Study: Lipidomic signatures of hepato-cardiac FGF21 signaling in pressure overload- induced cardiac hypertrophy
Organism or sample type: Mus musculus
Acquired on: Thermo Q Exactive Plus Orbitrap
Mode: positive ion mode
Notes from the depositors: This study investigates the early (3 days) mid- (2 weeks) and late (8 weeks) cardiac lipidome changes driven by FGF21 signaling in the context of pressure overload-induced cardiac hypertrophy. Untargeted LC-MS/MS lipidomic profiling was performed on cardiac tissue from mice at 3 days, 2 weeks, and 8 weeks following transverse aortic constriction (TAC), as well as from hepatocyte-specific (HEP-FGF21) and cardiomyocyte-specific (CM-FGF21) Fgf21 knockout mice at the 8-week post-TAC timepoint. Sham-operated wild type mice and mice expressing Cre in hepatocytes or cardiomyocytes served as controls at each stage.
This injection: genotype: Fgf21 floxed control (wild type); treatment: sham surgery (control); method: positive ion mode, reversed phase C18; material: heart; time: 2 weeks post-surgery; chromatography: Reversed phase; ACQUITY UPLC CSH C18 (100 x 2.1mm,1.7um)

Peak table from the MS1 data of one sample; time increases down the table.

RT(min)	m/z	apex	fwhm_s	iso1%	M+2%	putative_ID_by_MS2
15.55	954.8468	3.9e6	12	69	-
15.55	982.7848	2.1e6	6	-	-	C64H104NO6+
15.58	896.7631	8.1e8	8	56	10
15.58	870.7539	1.1e8	10	57	17
15.58	966.8468	4.5e7	8	68	-
15.58	938.8159	3.0e7	8	66	26	C60H108NO6+
15.58	980.8625	1.9e7	8	-	-
15.58	966.8219	8.7e6	8	-	-
15.58	952.8313	6.3e6	8	63	-
15.58	937.7977	5.9e6	8	-	-
15.58	939.7956	4.8e6	8	29	18
15.58	926.8095	3.5e6	8	-	-
15.58	980.8360	3.5e6	8	66	26
15.58	969.8571	2.4e6	6	-	-
15.58	968.8269	2.3e6	8	37	-
15.58	910.7840	2.3e6	6	87	53
15.58	994.8410	2.1e6	6	59	-
15.58	925.7804	2.0e6	10	-	-
15.61	920.7661	4.5e8	8	55	3
15.61	946.7817	1.8e8	6	73	10
15.61	947.7662	4.6e7	8	39	-
15.61	990.8469	2.9e7	6	67	-
15.61	962.8157	1.8e7	6	70	-
15.61	1016.8626	1.7e7	6	78	-
15.61	1004.8628	1.1e7	6	73	-
15.61	961.7960	3.5e6	8	73	56
15.65	972.7996	2.8e7	10	73	-
15.65	988.8319	1.0e7	8	75	52
15.65	1030.8783	7.2e6	8	85	-
15.65	972.7755	5.0e6	10	59	-
15.65	832.7391	3.2e6	12	61	-	TG 49:3, C52H94O6 [M+NH4]+
15.65	988.8072	2.2e6	6	68	-
15.65	1002.8473	2.0e6	8	88	74
15.68	858.7547	1.8e7	8	57	17	TG 51:4, C54H96O6 [M+NH4]+
15.68	1022.8157	6.9e6	6	-	-	C67H108NO6+
15.68	577.5186	3.4e6	8	43	-	C37H69O4+
15.68	603.5348	2.7e6	10	43	-
15.68	1014.8477	2.5e6	8	71	105
15.68	1474.0540	2.1e6	10	47	-
15.72	996.8000	2.7e7	6	70	7	C65H106NO6+
